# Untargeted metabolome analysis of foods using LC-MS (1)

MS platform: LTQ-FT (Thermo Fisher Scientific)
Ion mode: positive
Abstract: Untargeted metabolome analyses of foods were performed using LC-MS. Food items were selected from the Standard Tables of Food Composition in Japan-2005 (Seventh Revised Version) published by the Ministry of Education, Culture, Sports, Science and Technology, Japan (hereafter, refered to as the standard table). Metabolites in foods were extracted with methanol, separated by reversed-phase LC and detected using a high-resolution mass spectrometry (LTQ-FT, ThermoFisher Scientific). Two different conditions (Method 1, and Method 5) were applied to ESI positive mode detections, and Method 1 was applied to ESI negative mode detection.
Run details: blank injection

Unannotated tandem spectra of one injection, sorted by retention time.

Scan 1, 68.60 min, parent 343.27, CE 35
83.50 [2]
165.02 [1]
235.10 [1]
247.29 [5]
297.07 [2]
325.33 [100]

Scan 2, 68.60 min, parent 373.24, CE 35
148.76 [3]
161.03 [6]
173.00 [6]
183.03 [4]
197.80 [4]
225.22 [6]
227.18 [4]
227.87 [3]
228.87 [5]
247.04 [5]
253.06 [4]
265.14 [5]
279.28 [7]
281.38 [7]
282.37 [4]
285.12 [5]
313.56 [9]
327.13 [16]
332.15 [4]
337.15 [21]
345.14 [4]
355.27 [100]

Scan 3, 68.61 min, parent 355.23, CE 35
111.13 [4]
146.96 [3]
181.08 [3]
187.27 [1]
203.43 [2]
209.19 [2]
223.40 [4]
231.05 [1]
238.12 [1]
241.17 [3]
243.09 [1]
245.30 [2]
263.30 [3]
269.15 [7]
289.03 [4]
295.17 [10]
303.07 [2]
321.33 [3]
327.87 [6]
337.53 [1]
339.30 [100]

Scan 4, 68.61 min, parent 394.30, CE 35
130.28 [11]
153.01 [5]
283.27 [4]
286.37 [3]
287.47 [2]
341.04 [5]
349.07 [8]
353.23 [3]
357.76 [6]
359.49 [3]
370.50 [11]
376.38 [25]
377.43 [100]

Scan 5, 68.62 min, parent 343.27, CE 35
109.08 [1]
155.00 [2]
169.04 [2]
177.11 [1]
196.89 [2]
204.97 [3]
213.16 [2]
241.29 [1]
283.56 [2]
301.81 [3]
306.99 [1]
325.23 [100]
326.20 [2]

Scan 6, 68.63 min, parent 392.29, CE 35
134.79 [6]
142.83 [9]
148.96 [100]
150.15 [8]
154.95 [9]
166.96 [12]
177.09 [6]
204.63 [22]
227.12 [7]
247.09 [10]
250.14 [6]
261.80 [16]
270.05 [12]
278.85 [46]
279.93 [39]
288.74 [16]
334.43 [6]
343.41 [5]
356.98 [28]
360.50 [21]
374.06 [22]
375.06 [30]

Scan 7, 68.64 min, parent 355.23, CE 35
122.00 [1]
163.30 [2]
211.01 [1]
216.99 [3]
243.21 [1]
251.14 [2]
269.12 [5]
283.21 [1]
285.42 [3]
308.45 [2]
311.05 [2]
315.82 [3]
321.66 [4]
325.23 [2]
337.43 [1]
339.24 [100]
340.15 [2]

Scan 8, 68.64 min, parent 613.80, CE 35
281.31 [11]
307.04 [11]
321.35 [22]
331.40 [8]
343.31 [20]
345.12 [40]
357.03 [7]
406.15 [21]
413.47 [14]
455.24 [14]
468.50 [11]
484.06 [13]
484.68 [9]
496.98 [8]
520.47 [12]
567.28 [26]
574.39 [8]
577.27 [11]
578.10 [8]
587.81 [8]
595.48 [100]
604.20 [26]

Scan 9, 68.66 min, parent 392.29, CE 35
148.91 [92]
150.04 [42]
161.09 [90]
167.19 [58]
169.17 [45]
199.10 [22]
210.96 [16]
213.24 [39]
216.32 [16]
261.27 [53]
279.07 [65]
279.98 [55]
282.04 [27]
289.89 [48]
311.03 [30]
325.36 [32]
334.41 [75]
343.01 [100]
356.46 [77]
357.11 [86]
374.27 [48]
375.04 [79]

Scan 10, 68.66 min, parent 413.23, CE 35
125.11 [6]
136.98 [13]
213.24 [7]
247.99 [6]
251.19 [4]
263.12 [9]
269.29 [2]
283.15 [18]
297.28 [8]
301.20 [15]
307.20 [36]
311.24 [32]
318.94 [4]
325.34 [18]
327.23 [45]
356.97 [14]
372.31 [25]
377.01 [5]
395.41 [100]

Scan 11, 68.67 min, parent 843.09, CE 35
383.96 [30]
481.13 [15]
628.25 [100]
740.33 [47]
765.37 [26]
825.10 [53]
825.86 [13]
843.07 [19]

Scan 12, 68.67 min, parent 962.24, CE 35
933.73 [100]

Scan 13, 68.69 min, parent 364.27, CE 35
110.97 [20]
141.06 [83]
150.96 [23]
155.02 [26]
175.00 [17]
191.02 [16]
201.10 [18]
219.22 [22]
223.30 [46]
233.25 [19]
235.41 [15]
277.21 [63]
301.10 [18]
315.05 [34]
319.26 [34]
320.24 [25]
323.06 [26]
329.03 [37]
329.80 [47]
333.28 [19]
346.18 [100]
347.35 [53]

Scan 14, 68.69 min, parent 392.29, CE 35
135.02 [10]
139.00 [8]
143.06 [15]
149.02 [100]
150.00 [18]
166.41 [11]
167.02 [22]
168.06 [14]
179.22 [8]
180.92 [9]
183.23 [8]
276.28 [8]
278.79 [24]
280.04 [43]
303.94 [10]
305.01 [12]
320.10 [8]
343.23 [14]
357.19 [13]
361.07 [13]
374.24 [16]
375.26 [30]

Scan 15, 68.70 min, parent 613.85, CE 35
256.41 [28]
325.37 [19]
337.31 [59]
351.04 [60]
363.11 [38]
399.04 [27]
427.88 [100]
509.45 [53]
523.81 [22]
529.38 [87]
567.75 [46]
577.65 [27]
586.92 [59]
595.12 [100]

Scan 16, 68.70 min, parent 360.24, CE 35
148.84 [12]
150.82 [12]
193.25 [13]
207.15 [9]
221.13 [9]
225.24 [9]
241.23 [8]
244.30 [9]
247.42 [17]
251.41 [6]
255.04 [13]
289.25 [24]
307.28 [8]
310.25 [8]
311.05 [8]
315.05 [9]
324.21 [13]
324.99 [31]
328.94 [8]
341.69 [27]
342.31 [100]
343.07 [27]

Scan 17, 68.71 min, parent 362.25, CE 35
202.85 [13]
222.09 [19]
240.77 [24]
241.39 [16]
251.28 [13]
285.12 [34]
291.35 [59]
295.35 [7]
304.36 [15]
311.29 [25]
313.26 [100]
321.14 [18]
327.04 [66]
338.75 [41]
344.11 [60]

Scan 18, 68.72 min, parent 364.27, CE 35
108.95 [39]
119.10 [24]
201.20 [27]
229.20 [18]
257.16 [69]
268.21 [22]
276.30 [25]
277.21 [26]
285.46 [24]
286.99 [29]
297.37 [19]
305.27 [68]
306.57 [44]
312.71 [18]
315.20 [24]
316.23 [18]
323.06 [33]
327.95 [25]
328.78 [35]
333.16 [34]
345.99 [100]
347.08 [89]

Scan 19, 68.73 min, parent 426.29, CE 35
124.69 [9]
135.06 [12]
239.33 [12]
269.52 [14]
281.38 [18]
301.01 [23]
315.22 [11]
333.57 [14]
334.29 [8]
339.97 [18]
354.24 [33]
357.54 [10]
365.35 [23]
366.31 [10]
371.37 [14]
381.70 [28]
390.51 [24]
394.93 [25]
404.46 [22]
407.54 [16]
408.30 [100]
409.07 [23]

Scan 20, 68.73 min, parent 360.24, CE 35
110.93 [8]
140.92 [10]
179.04 [9]
192.95 [14]
195.08 [8]
207.43 [9]
223.31 [10]
225.02 [14]
241.22 [13]
243.27 [13]
252.49 [9]
275.09 [11]
278.08 [9]
283.08 [29]
297.43 [20]
307.13 [26]
311.34 [12]
317.06 [12]
324.86 [52]
328.71 [16]
342.37 [100]
343.13 [17]

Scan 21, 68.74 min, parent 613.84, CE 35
266.31 [83]
367.05 [43]
382.92 [36]
413.34 [20]
441.64 [35]
535.12 [45]
538.80 [38]
560.45 [31]
596.44 [18]
611.97 [100]

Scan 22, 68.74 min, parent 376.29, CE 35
172.95 [13]
185.17 [24]
201.10 [14]
241.16 [15]
255.26 [15]
265.37 [12]
285.30 [27]
291.23 [12]
295.34 [18]
305.20 [13]
323.17 [12]
324.96 [11]
327.07 [22]
331.09 [17]
334.38 [20]
340.60 [17]
341.33 [32]
345.05 [44]
346.73 [26]
358.94 [100]
359.56 [16]
365.48 [23]

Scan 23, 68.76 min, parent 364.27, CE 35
113.03 [4]
116.85 [8]
125.29 [4]
126.87 [7]
135.30 [5]
147.36 [6]
148.75 [4]
171.23 [7]
197.14 [7]
201.33 [7]
221.10 [6]
236.33 [26]
264.11 [20]
271.37 [4]
277.33 [16]
279.97 [7]
309.78 [7]
322.83 [6]
328.78 [30]
339.61 [13]
346.21 [100]
347.27 [20]

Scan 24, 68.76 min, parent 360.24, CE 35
133.22 [7]
151.05 [6]
152.94 [8]
187.22 [8]
207.23 [14]
224.99 [8]
226.87 [11]
247.19 [7]
265.25 [11]
266.18 [11]
275.26 [16]
282.70 [10]
289.31 [15]
293.31 [15]
297.08 [11]
311.07 [7]
323.38 [8]
324.99 [40]
329.23 [20]
341.61 [24]
342.39 [100]
343.15 [17]

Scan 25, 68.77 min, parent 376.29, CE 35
111.10 [11]
126.88 [8]
163.25 [33]
189.13 [10]
205.20 [17]
209.19 [10]
211.95 [22]
214.88 [13]
229.25 [51]
251.24 [24]
262.87 [43]
267.10 [32]
293.13 [16]
305.40 [18]
327.16 [46]
332.17 [23]
341.19 [92]
348.21 [11]
358.48 [100]
359.50 [90]

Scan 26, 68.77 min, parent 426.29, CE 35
108.50 [11]
173.01 [11]
215.23 [8]
243.31 [7]
262.07 [14]
305.19 [12]
311.47 [8]
339.49 [4]
357.54 [8]
366.67 [12]
408.29 [100]
409.48 [18]

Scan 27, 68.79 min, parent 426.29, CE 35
180.99 [10]
201.03 [48]
324.77 [14]
354.53 [48]
362.49 [13]
385.27 [53]
408.23 [55]
409.10 [100]
410.17 [47]

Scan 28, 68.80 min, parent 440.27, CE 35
137.22 [68]
138.46 [12]
163.26 [100]
209.26 [21]
223.03 [36]
241.25 [44]
281.35 [33]
351.47 [38]
353.60 [97]
373.42 [15]
393.65 [58]
396.06 [38]
404.64 [16]
422.28 [75]
423.35 [73]
440.28 [18]

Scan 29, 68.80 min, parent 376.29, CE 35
112.98 [13]
123.08 [12]
197.16 [27]
207.31 [13]
213.03 [19]
217.32 [13]
272.91 [18]
281.95 [18]
286.88 [18]
291.06 [22]
303.27 [12]
305.58 [14]
313.33 [27]
327.02 [45]
334.90 [42]
340.31 [14]
341.18 [44]
354.38 [20]
355.98 [16]
358.22 [65]
359.00 [100]
368.12 [15]

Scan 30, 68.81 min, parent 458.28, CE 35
145.06 [9]
268.97 [7]
279.33 [18]
283.08 [14]
323.38 [24]
341.07 [8]
355.19 [14]
363.24 [25]
367.29 [15]
371.62 [33]
379.63 [7]
395.09 [10]
405.29 [9]
409.41 [23]
412.26 [43]
423.11 [15]
427.21 [25]
429.18 [22]
430.54 [35]
439.40 [26]
440.05 [63]
441.04 [100]

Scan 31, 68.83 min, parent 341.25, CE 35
108.78 [1]
121.04 [2]
135.11 [4]
165.25 [2]
203.22 [1]
206.97 [3]
214.98 [2]
216.92 [2]
230.91 [1]
247.29 [4]
253.06 [1]
259.35 [2]
267.28 [1]
278.74 [1]
281.26 [1]
287.54 [1]
291.22 [2]
297.37 [2]
298.87 [1]
300.09 [2]
307.19 [1]
323.33 [100]

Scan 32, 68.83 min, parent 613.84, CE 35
223.19 [24]
249.19 [21]
358.11 [8]
381.42 [11]
409.16 [50]
412.21 [79]
421.29 [12]
464.57 [27]
481.13 [29]
496.18 [22]
497.42 [53]
555.11 [14]
567.40 [18]
568.33 [10]
575.97 [48]
576.92 [12]
577.73 [9]
595.03 [88]
595.71 [15]
596.32 [100]
597.76 [36]
604.24 [59]

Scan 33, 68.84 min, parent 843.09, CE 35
459.27 [49]
559.05 [23]
693.08 [34]
700.18 [100]
715.15 [30]
765.75 [42]
807.57 [94]

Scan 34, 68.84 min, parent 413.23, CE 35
171.18 [18]
225.94 [23]
226.78 [12]
235.31 [15]
269.16 [16]
272.19 [12]
291.09 [24]
296.91 [11]
297.57 [26]
310.79 [34]
311.40 [27]
313.29 [38]
319.14 [11]
325.43 [28]
339.23 [18]
341.16 [12]
351.30 [20]
353.42 [15]
354.19 [30]
369.78 [17]
379.16 [16]
395.50 [100]

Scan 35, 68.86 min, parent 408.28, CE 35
121.17 [15]
167.33 [14]
192.79 [46]
195.83 [11]
203.18 [43]
229.11 [26]
233.09 [13]
265.59 [13]
280.14 [11]
287.16 [19]
311.10 [10]
312.25 [8]
329.35 [8]
330.53 [22]
337.34 [35]
358.70 [36]
364.47 [11]
366.32 [18]
372.31 [14]
372.98 [10]
390.17 [100]
390.93 [39]

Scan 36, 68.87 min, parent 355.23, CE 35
136.96 [2]
181.10 [2]
191.87 [3]
210.98 [5]
225.26 [2]
227.02 [5]
245.25 [1]
266.80 [2]
267.66 [5]
290.83 [8]
313.81 [49]
319.21 [6]
321.53 [3]
331.86 [3]
337.26 [100]
340.03 [3]

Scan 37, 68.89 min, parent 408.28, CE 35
120.95 [4]
187.25 [5]
199.01 [9]
213.26 [5]
242.25 [6]
271.06 [11]
286.85 [7]
309.52 [9]
314.16 [12]
334.38 [6]
337.25 [23]
341.34 [16]
347.26 [12]
348.06 [5]
355.18 [13]
361.84 [9]
365.08 [7]
372.53 [5]
377.08 [6]
390.34 [100]
391.30 [73]
400.08 [5]

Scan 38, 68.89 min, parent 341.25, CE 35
111.21 [1]
130.80 [3]
137.13 [3]
151.30 [3]
153.06 [3]
163.03 [7]
165.11 [1]
169.11 [2]
174.93 [1]
181.14 [4]
217.30 [1]
221.01 [3]
235.19 [4]
239.08 [1]
247.15 [2]
253.31 [2]
271.25 [2]
281.14 [6]
283.28 [3]
323.19 [100]

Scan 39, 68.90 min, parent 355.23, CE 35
117.12 [3]
180.93 [2]
184.75 [1]
198.97 [7]
223.14 [2]
225.50 [3]
237.33 [2]
239.01 [1]
243.32 [6]
249.10 [3]
253.98 [3]
261.31 [2]
267.27 [2]
296.06 [2]
297.09 [1]
309.40 [2]
310.31 [2]
313.81 [53]
334.67 [8]
337.32 [100]
338.32 [3]
355.32 [3]

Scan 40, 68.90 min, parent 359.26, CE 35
107.32 [2]
179.00 [4]
199.23 [2]
223.04 [5]
225.37 [3]
240.27 [2]
247.47 [5]
251.24 [4]
253.27 [2]
265.24 [3]
271.51 [2]
275.94 [3]
281.19 [2]
298.98 [2]
300.19 [2]
301.41 [2]
310.19 [5]
313.12 [5]
315.26 [5]
323.28 [11]
330.61 [2]
341.23 [100]

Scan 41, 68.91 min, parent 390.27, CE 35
180.97 [5]
196.91 [9]
213.05 [4]
221.17 [12]
255.71 [8]
297.96 [11]
319.50 [34]
333.22 [4]
337.40 [3]
341.29 [100]
355.17 [88]
358.94 [21]
370.87 [6]
372.92 [75]

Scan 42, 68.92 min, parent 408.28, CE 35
140.71 [12]
148.00 [30]
156.91 [40]
161.29 [12]
203.31 [16]
225.23 [25]
257.22 [13]
260.27 [31]
285.44 [19]
288.10 [20]
291.98 [17]
296.99 [27]
302.39 [17]
309.24 [11]
337.23 [31]
359.03 [16]
367.11 [26]
372.90 [51]
390.34 [100]
391.25 [13]
393.60 [49]
408.35 [15]

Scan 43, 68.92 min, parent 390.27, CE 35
123.09 [2]
154.90 [3]
167.00 [5]
181.27 [6]
186.57 [2]
197.13 [7]
223.41 [3]
240.92 [2]
257.04 [4]
293.21 [6]
305.38 [4]
309.17 [3]
314.83 [4]
331.67 [4]
341.30 [100]
348.14 [5]
353.77 [7]
355.20 [47]
359.09 [10]
372.17 [28]
373.13 [33]
381.04 [5]

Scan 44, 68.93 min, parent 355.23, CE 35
158.64 [3]
197.07 [1]
207.14 [1]
221.20 [1]
225.23 [4]
243.24 [3]
253.28 [2]
261.34 [2]
268.91 [2]
277.05 [3]
294.50 [2]
297.45 [1]
301.33 [2]
302.33 [1]
309.20 [2]
313.78 [52]
319.38 [4]
328.33 [1]
331.23 [3]
331.96 [4]
336.70 [7]
337.33 [100]

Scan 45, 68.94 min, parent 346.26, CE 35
171.00 [13]
177.32 [30]
199.14 [12]
203.30 [11]
216.96 [23]
227.30 [20]
228.47 [12]
235.13 [12]
241.23 [20]
247.15 [25]
271.65 [15]
275.25 [72]
279.11 [18]
281.11 [33]
293.40 [32]
297.14 [33]
304.79 [13]
310.70 [73]
311.51 [12]
327.77 [22]
328.75 [100]
331.06 [11]

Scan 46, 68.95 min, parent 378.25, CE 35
126.99 [13]
134.85 [10]
144.77 [29]
147.04 [9]
159.01 [9]
161.18 [8]
167.01 [20]
178.83 [9]
205.37 [9]
216.84 [16]
236.11 [8]
236.96 [15]
265.37 [10]
289.03 [44]
291.31 [10]
293.01 [9]
318.25 [11]
333.31 [11]
342.61 [59]
347.32 [13]
360.11 [47]
361.00 [100]

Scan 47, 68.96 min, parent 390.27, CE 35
170.99 [4]
174.98 [2]
243.08 [2]
245.45 [3]
251.00 [7]
293.15 [2]
323.18 [3]
329.92 [5]
335.18 [5]
336.10 [3]
337.36 [5]
341.37 [100]
344.07 [7]
352.10 [2]
355.08 [43]
356.40 [3]
358.43 [2]
359.14 [14]
369.89 [5]
371.09 [3]
372.25 [16]
372.96 [31]

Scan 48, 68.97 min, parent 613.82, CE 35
252.76 [17]
297.34 [49]
422.37 [57]
430.01 [51]
437.88 [41]
441.20 [18]
467.88 [47]
482.22 [100]
509.72 [51]
552.21 [15]
553.08 [24]
569.51 [13]
571.59 [30]
577.78 [86]
595.77 [31]

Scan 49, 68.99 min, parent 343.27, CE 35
144.43 [1]
197.10 [2]
240.23 [1]
241.15 [2]
247.03 [1]
315.25 [2]
325.20 [100]
326.26 [2]

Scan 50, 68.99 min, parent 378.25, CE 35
127.06 [25]
137.11 [25]
139.10 [11]
144.92 [24]
165.23 [14]
167.19 [15]
169.04 [23]
176.83 [21]
216.78 [47]
221.10 [10]
251.17 [13]
264.06 [12]
289.11 [45]
291.01 [20]
312.94 [11]
329.33 [17]
342.29 [33]
343.19 [27]
349.45 [13]
360.04 [86]
361.18 [100]
368.71 [13]

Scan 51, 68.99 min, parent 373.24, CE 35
114.86 [3]
144.92 [2]
158.79 [3]
207.16 [9]
223.35 [6]
243.14 [2]
245.17 [6]
257.43 [4]
261.16 [9]
275.35 [4]
277.37 [2]
279.53 [3]
281.41 [5]
286.08 [9]
310.33 [2]
332.14 [4]
337.42 [11]
338.23 [4]
355.32 [100]
373.35 [13]

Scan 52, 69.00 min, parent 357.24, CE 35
161.17 [1]
163.11 [1]
185.08 [2]
188.71 [1]
198.22 [2]
199.22 [2]
241.15 [2]
254.29 [3]
263.30 [4]
269.09 [3]
312.33 [1]
315.69 [1]
320.66 [7]
321.49 [4]
336.54 [4]
339.21 [100]
340.27 [5]
341.25 [2]
348.91 [3]

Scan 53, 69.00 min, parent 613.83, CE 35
295.21 [11]
397.41 [18]
424.84 [50]
453.42 [19]
467.22 [28]
481.07 [34]
485.17 [38]
487.76 [28]
489.55 [89]
515.47 [39]
521.86 [42]
525.38 [29]
532.20 [100]
552.32 [42]
582.10 [36]
595.04 [15]
596.00 [33]

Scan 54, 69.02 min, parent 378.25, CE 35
124.85 [21]
137.08 [31]
141.93 [13]
144.68 [12]
154.93 [22]
165.10 [36]
169.20 [22]
178.97 [15]
181.01 [24]
187.15 [24]
195.03 [25]
199.19 [19]
219.42 [10]
232.97 [25]
249.40 [48]
273.20 [17]
288.90 [51]
325.20 [11]
332.38 [13]
343.32 [14]
360.15 [100]
360.95 [96]

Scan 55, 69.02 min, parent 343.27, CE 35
123.02 [1]
136.23 [1]
171.01 [3]
183.29 [2]
210.74 [3]
231.22 [5]
241.10 [1]
305.85 [4]
307.34 [2]
309.11 [1]
325.22 [100]

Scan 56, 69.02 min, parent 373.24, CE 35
123.02 [4]
134.37 [6]
148.68 [3]
154.96 [5]
211.11 [4]
225.21 [3]
227.18 [3]
279.20 [7]
281.35 [3]
283.23 [8]
285.27 [7]
312.40 [3]
327.14 [3]
329.22 [5]
331.93 [7]
337.41 [36]
338.23 [6]
339.26 [14]
342.07 [5]
355.18 [100]
356.40 [16]
364.52 [16]

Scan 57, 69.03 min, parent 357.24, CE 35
120.80 [3]
178.58 [3]
199.10 [2]
203.15 [3]
225.20 [1]
238.94 [2]
245.22 [9]
245.90 [2]
251.13 [2]
255.18 [8]
257.34 [3]
279.05 [3]
284.96 [1]
294.39 [3]
299.28 [2]
312.22 [2]
315.97 [5]
321.19 [13]
325.54 [3]
328.55 [2]
339.30 [100]
341.38 [8]

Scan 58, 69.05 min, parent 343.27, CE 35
145.08 [2]
183.08 [1]
195.57 [1]
197.08 [2]
205.55 [1]
226.90 [2]
235.05 [1]
273.15 [1]
307.19 [5]
308.17 [2]
311.69 [1]
323.31 [1]
325.29 [100]
326.23 [1]

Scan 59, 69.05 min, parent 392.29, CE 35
147.06 [7]
148.91 [100]
150.10 [47]
166.90 [86]
183.13 [8]
248.03 [7]
260.44 [23]
261.68 [7]
263.10 [12]
278.95 [22]
280.13 [73]
291.23 [9]
299.40 [12]
303.99 [31]
320.30 [15]
328.12 [15]
341.89 [40]
343.38 [52]
356.08 [28]
361.26 [17]
374.03 [6]
375.23 [55]

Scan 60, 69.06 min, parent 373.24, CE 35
159.28 [15]
161.04 [4]
180.48 [13]
184.96 [16]
267.06 [11]
278.83 [5]
305.68 [8]
313.43 [9]
337.21 [45]
355.31 [100]

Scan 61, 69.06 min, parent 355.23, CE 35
195.21 [1]
213.26 [2]
245.31 [3]
257.49 [1]
263.15 [3]
269.27 [1]
311.10 [1]
315.25 [3]
316.18 [1]
321.37 [3]
326.11 [2]
339.20 [100]
340.02 [2]
341.30 [2]

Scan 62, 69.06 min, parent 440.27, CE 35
195.06 [43]
209.24 [38]
226.49 [15]
238.88 [31]
258.13 [17]
277.40 [26]
279.21 [42]
297.99 [68]
381.06 [42]
382.32 [52]
386.96 [17]
398.53 [16]
421.95 [100]
423.63 [27]

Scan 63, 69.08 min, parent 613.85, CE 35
227.35 [23]
233.35 [40]
249.04 [14]
255.40 [74]
282.87 [29]
295.11 [21]
297.02 [14]
423.05 [13]
425.43 [28]
451.48 [14]
462.63 [39]
468.75 [73]
482.02 [21]
495.50 [51]
530.99 [44]
554.35 [13]
555.35 [14]
557.21 [25]
568.13 [82]
569.35 [23]
595.17 [100]
596.21 [40]
